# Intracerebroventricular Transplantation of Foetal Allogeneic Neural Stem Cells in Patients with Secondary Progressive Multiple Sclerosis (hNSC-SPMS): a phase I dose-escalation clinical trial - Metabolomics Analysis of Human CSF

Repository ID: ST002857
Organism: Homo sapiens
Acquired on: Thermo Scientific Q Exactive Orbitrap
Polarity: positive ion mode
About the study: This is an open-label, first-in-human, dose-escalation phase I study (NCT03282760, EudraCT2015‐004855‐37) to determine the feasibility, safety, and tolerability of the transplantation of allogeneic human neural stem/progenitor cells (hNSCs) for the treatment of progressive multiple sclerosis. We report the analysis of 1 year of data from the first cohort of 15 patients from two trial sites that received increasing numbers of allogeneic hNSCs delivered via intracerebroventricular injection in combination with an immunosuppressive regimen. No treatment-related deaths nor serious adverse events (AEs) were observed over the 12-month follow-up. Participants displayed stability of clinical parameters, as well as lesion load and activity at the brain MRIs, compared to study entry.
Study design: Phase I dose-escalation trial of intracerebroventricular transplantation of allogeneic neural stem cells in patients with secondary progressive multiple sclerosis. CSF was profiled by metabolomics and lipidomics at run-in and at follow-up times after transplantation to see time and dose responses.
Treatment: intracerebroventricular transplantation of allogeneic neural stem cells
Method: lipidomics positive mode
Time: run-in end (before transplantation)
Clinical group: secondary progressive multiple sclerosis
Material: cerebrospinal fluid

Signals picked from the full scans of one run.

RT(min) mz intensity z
3.77 644.9326 1.6e4 -
3.77 649.1238 1.5e4 -
3.79 972.8991 5.8e4 -
3.79 433.3313 1.2e4 -
3.81 937.8609 8.8e4 1
3.81 483.2720 7.2e4 -
3.81 1118.9986 1.5e4 -
3.84 316.3212 3.7e4 -
3.84 1116.9960 2.7e4 -
3.84 430.2437 1.6e4 -
3.84 157.0972 1.3e4 -
3.84 374.2327 1.2e4 -
3.84 331.2842 1.0e4 -
3.86 198.2047 1.0e5 -
3.86 1286.1866 1.2e4 -
3.86 154.1227 1.2e4 -
3.88 202.1802 2.1e4 -
3.88 311.3139 1.9e4 -
3.88 340.3578 1.5e4 -
3.88 1081.9588 1.5e4 -
3.88 556.4420 1.3e4 -
3.88 449.1488 1.1e4 -
3.88 136.7349 9.2e3 -
3.90 413.1921 1.4e4 -
3.90 604.3271 1.3e4 -
3.90 184.1333 1.2e4 -
3.92 299.1642 6.0e4 -
3.92 195.1856 1.1e4 -
3.94 449.2733 2.7e4 -
3.94 414.1853 1.6e4 -
3.94 160.1333 1.4e4 -
3.97 661.3579 2.7e4 -
3.97 342.1782 1.7e4 -
3.97 358.0667 1.7e4 -
3.97 1285.1827 1.5e4 -
3.97 679.3672 1.4e4 -
3.97 468.2147 1.2e4 -
3.99 174.1490 1.8e4 -
3.99 297.2902 1.4e4 -
3.99 523.1884 1.3e4 -
3.99 493.1011 1.1e4 -
4.01 344.3525 1.6e4 -
4.03 256.0459 1.2e4 -
4.03 374.2326 1.1e4 -
4.05 412.1885 4.7e4 -
4.07 768.4107 1.9e4 -
4.07 498.2487 1.6e4 -
4.10 394.1797 4.1e4 -
4.12 538.3166 2.7e4 -
4.12 240.2324 1.4e4 -
4.12 777.2325 1.2e4 -
4.12 764.5732 1.1e4 -
4.14 420.2648 2.5e4 -
4.14 227.0833 2.1e4 -
4.14 286.3016 1.5e4 -
4.14 475.0928 1.0e4 -
4.16 540.4471 1.5e4 -
4.16 419.1285 1.4e4 -
4.16 189.0910 1.3e4 -
4.18 205.0038 4.4e4 -
4.18 202.0675 2.0e4 -
4.18 614.4833 1.3e4 -
4.20 478.1918 2.4e4 -
4.20 528.3228 1.7e4 -
4.20 595.2027 1.4e4 -
4.20 520.1855 1.2e4 -
4.23 341.1749 7.6e4 -
4.23 470.2535 1.5e4 -
4.23 258.2703 1.4e4 -
4.23 416.0368 1.3e4 -
4.23 156.1020 1.2e4 -
4.25 448.2695 8.5e4 -
4.25 252.1674 4.4e4 -
4.25 160.0456 3.4e4 -
4.25 523.0967 1.1e4 -
4.27 378.2179 6.4e4 -
4.27 201.0720 2.5e4 -
4.27 432.2466 2.4e4 -
4.27 401.1960 1.7e4 -
4.27 454.2361 1.6e4 -
4.27 379.2021 1.4e4 -
4.27 329.1748 1.1e4 -
4.29 173.0962 4.0e4 -
4.31 437.1387 6.4e4 -
4.31 220.1031 6.0e4 -
4.31 417.1319 3.1e4 -
4.31 470.1348 3.0e4 -
4.31 468.2651 2.3e4 -
4.31 575.1054 2.0e4 -
4.33 251.1642 2.5e5 -
4.33 418.2225 1.6e5 -
4.33 396.2287 7.2e4 -
4.33 170.1540 3.9e4 -
4.33 238.1055 3.2e4 -
4.33 702.3996 3.2e4 -
4.33 346.1014 1.9e4 -
4.33 457.1990 1.7e4 -
4.36 485.2730 2.5e5 1
4.36 420.2463 9.3e4 1
4.36 264.1476 3.7e4 -
4.36 512.4159 1.9e4 -
4.36 284.1858 1.8e4 -
4.36 244.1033 1.6e4 -
4.36 396.1753 1.4e4 -
4.38 169.1700 2.3e5 -
4.38 156.1578 3.0e4 -
4.38 248.0505 2.2e4 -
4.38 570.4576 2.1e4 -
4.38 343.2954 1.6e4 -
4.38 221.1346 1.5e4 -
4.40 720.4101 3.6e4 -
4.40 501.2332 2.8e4 -
4.40 248.0348 2.6e4 -
4.40 468.3899 2.3e4 -
4.40 460.1279 1.8e4 -
4.42 263.1521 3.0e4 -
4.42 257.1683 2.9e4 -
4.42 239.2250 1.6e4 -
4.44 251.1279 6.6e4 -
4.44 477.1891 6.3e4 -
4.44 478.2807 5.7e4 -
4.44 433.1086 2.9e4 -
4.44 387.1804 1.9e4 -
4.44 297.2426 1.6e4 -
4.46 441.1758 4.1e4 -
4.46 525.1890 3.7e4 -
4.46 479.1857 3.0e4 -
4.46 467.2434 2.5e4 -
4.46 472.1316 2.4e4 -
4.46 142.1228 1.6e4 -
4.46 168.0373 1.2e4 -
4.49 155.1543 2.9e5 -
4.49 526.3166 1.9e5 1
4.49 135.0805 1.1e5 -
4.49 642.3426 6.6e4 1
4.49 274.2741 6.3e4 -
4.49 574.3165 6.0e4 -
4.49 660.3530 5.5e4 -
4.49 419.2264 4.2e4 -
4.49 493.2587 2.9e4 -
4.49 288.2533 1.8e4 -
4.49 493.1012 1.4e4 -
4.51 479.3200 1.6e5 -
4.51 141.1387 9.2e4 -
4.51 378.1995 7.8e4 -
4.51 192.1099 5.7e4 -
4.51 502.2357 3.2e4 -
4.51 504.2080 2.6e4 -
4.51 493.1666 2.5e4 -
4.51 212.0373 2.5e4 -
4.51 379.1306 1.8e4 -
4.51 367.3766 1.6e4 -
4.51 279.2320 1.4e4 -
4.53 436.1448 4.7e4 -
4.53 401.2322 2.8e4 -
4.53 265.1434 2.3e4 -
4.53 527.1862 1.8e4 -
4.53 594.1579 1.7e4 -
4.53 419.1286 1.6e4 -
4.53 241.0982 1.3e4 -
4.55 469.0926 1.5e4 -
4.55 131.1625 1.4e4 -
4.57 225.1962 5.6e4 -
4.57 184.1698 3.5e4 -
4.57 413.2323 3.5e4 -
4.57 453.1165 2.0e4 -
4.57 198.1854 1.8e4 -
4.59 247.0507 1.9e5 -
4.59 262.1500 1.7e5 -
4.59 462.2937 3.5e4 -
4.59 430.2590 3.5e4 -
4.59 239.1008 3.1e4 -
4.59 241.1733 1.8e4 -
4.59 424.3635 1.7e4 -
4.59 401.1960 1.6e4 -
4.59 497.1534 1.4e4 -
4.59 181.1700 1.4e4 -
4.59 239.2249 1.3e4 -
4.62 436.2336 1.3e5 -
4.62 228.0197 4.5e4 -
4.62 480.3229 3.9e4 -
4.62 490.3164 3.5e4 -
4.62 193.0066 3.0e4 -
4.62 170.1733 2.7e4 -
4.62 379.0747 1.3e4 -
4.64 437.2729 2.3e5 1
4.64 210.1206 2.0e5 -
4.64 435.1422 1.4e5 -
4.64 762.4571 2.2e4 -
4.64 419.2068 1.9e4 -
4.64 671.2431 1.7e4 -
4.64 245.1859 1.6e4 -
4.64 590.4264 1.4e4 -
4.66 462.1610 5.8e4 1
4.66 397.1419 2.2e4 -
4.66 473.2898 2.1e4 -
4.66 430.2439 1.7e4 -
4.66 768.4105 1.5e4 -
4.68 461.2898 1.3e5 -
4.68 290.0816 7.7e4 -
4.68 271.0507 4.5e4 -
4.68 437.2373 3.6e4 -
4.68 204.0198 3.4e4 -
4.68 575.3199 2.8e4 -
4.68 526.4316 2.8e4 -
4.68 225.2091 2.5e4 -
4.68 383.2217 2.5e4 -
4.68 415.1522 2.4e4 -
4.68 750.5584 2.1e4 -
4.68 610.1844 2.0e4 -
4.68 721.4138 1.8e4 -
4.68 266.1196 1.7e4 -
4.68 526.1910 1.5e4 -
4.68 452.3948 1.5e4 -
4.68 556.4424 1.5e4 -
4.68 271.2268 1.5e4 -
4.68 614.4840 1.5e4 -
4.68 288.0660 1.3e4 -
4.70 419.2621 1.6e5 -
4.70 211.1936 1.8e4 -
4.70 470.0905 1.8e4 -
4.70 710.9614 1.7e4 -
4.70 231.0684 1.7e4 -
4.70 517.2110 1.7e4 -
4.70 240.1026 1.5e4 -
4.73 451.1197 6.1e4 -
4.73 290.2690 3.6e4 -
4.73 678.3637 3.4e4 -
4.73 438.1418 2.1e4 -
4.75 459.1867 1.1e5 1
4.75 167.1544 7.3e4 -
4.75 236.0726 7.1e4 -
4.75 475.1645 6.7e4 -
4.75 256.1844 4.9e4 -
4.75 209.2013 4.4e4 -
4.75 478.1385 4.0e4 -
4.75 278.1277 3.4e4 -
4.75 205.0671 2.0e4 -
4.77 177.0437 2.9e5 -
4.77 221.1235 2.4e5 1
4.77 181.0286 2.4e5 -
4.77 218.1067 2.2e5 -
4.77 204.1140 2.0e5 1
4.77 175.0644 1.9e5 -
4.77 159.0329 1.8e5 -
4.77 140.0020 1.8e5 -
4.77 237.1376 1.7e5 -
4.77 235.1220 1.7e5 -
4.77 218.0701 1.7e5 -
4.77 301.0448 1.7e5 -
4.77 241.0862 1.5e5 -
4.77 161.0661 1.5e5 -
4.77 342.0716 1.4e5 -
4.77 260.1536 1.4e5 -
4.77 177.0800 1.4e5 -
4.77 319.0555 1.2e5 -
4.77 217.1114 1.1e5 -
4.77 279.1845 1.1e5 -
4.77 326.0938 1.1e5 -
4.77 146.1540 1.0e5 -
4.77 158.0490 1.0e5 -
4.77 277.1689 1.0e5 -
4.77 249.2539 9.9e4 -
4.77 303.0779 9.8e4 -
4.77 216.0911 9.7e4 -
4.77 237.1012 9.6e4 -
4.77 279.1119 9.0e4 -
4.77 143.0552 8.8e4 -
4.77 201.0975 6.9e4 -
4.77 235.2382 6.6e4 -
4.77 345.0996 6.3e4 -
4.77 204.0902 6.2e4 -
4.77 241.1229 5.9e4 -
4.77 321.0802 5.9e4 -
4.77 337.0576 5.8e4 -
4.77 247.1141 5.8e4 -
4.77 258.1381 5.7e4 -
4.77 239.1260 5.4e4 -
4.77 261.1551 5.4e4 -
4.77 198.0804 5.1e4 -
4.77 142.0351 4.8e4 -
4.77 195.0543 4.3e4 -
4.77 201.1086 4.2e4 -
4.77 496.3404 3.7e4 -
4.77 230.2480 3.7e4 -
4.77 266.1449 3.3e4 -
4.77 222.0925 2.8e4 -
4.77 368.4254 2.1e4 -
4.77 157.1701 2.1e4 -
4.79 178.0501 2.0e5 -
4.79 141.9836 1.8e5 -
4.79 181.0147 1.7e5 -
4.79 220.0279 1.7e5 -
4.79 165.0511 1.6e5 -
4.79 158.0118 1.5e5 -
4.79 185.0826 1.5e5 -
4.79 225.1085 1.3e5 -
4.79 161.0145 1.2e5 -
4.79 202.2280 1.2e5 -
4.79 241.0362 1.2e5 -
4.79 197.0222 1.1e5 -
4.79 140.9859 1.1e5 -
4.79 155.9955 1.0e5 -
4.79 183.0101 9.9e4 -
4.79 140.9958 8.5e4 -
4.79 175.9855 8.4e4 -
4.79 160.0169 8.2e4 -
4.79 157.9748 8.1e4 -
4.79 180.0455 7.9e4 -
4.79 158.9726 6.6e4 -
4.79 182.0224 6.6e4 -
4.79 216.0532 6.5e4 -
4.79 176.9833 5.9e4 -
4.79 238.0613 5.6e4 -
4.79 160.0067 5.5e4 -
4.79 179.0479 5.2e4 -
4.79 237.0641 5.2e4 -
4.79 221.1600 5.0e4 -
4.79 216.0280 4.4e4 -
4.79 261.1810 4.1e4 -
4.79 222.0051 4.1e4 -
4.79 157.9911 4.0e4 -
4.79 179.0766 3.9e4 -
4.79 524.3720 3.1e4 -
4.79 217.0120 2.9e4 -
4.79 284.3314 2.3e4 -
4.79 351.0015 1.7e4 -
4.81 247.1667 1.2e5 -
4.81 262.9818 7.1e4 -
4.81 175.0014 6.6e4 -
4.81 202.9944 5.1e4 -
4.81 204.9940 4.6e4 -
4.81 240.0280 3.8e4 -
4.81 177.9809 3.6e4 -
4.81 281.9521 2.7e4 -
4.83 280.9544 5.4e4 -
4.83 146.1653 4.9e4 -
4.83 140.1047 4.0e4 -
4.83 362.9577 3.7e4 -
4.83 363.9547 1.4e4 -
4.86 164.9207 6.7e4 -
4.86 154.1203 4.5e4 -
4.86 306.8520 1.4e4 -
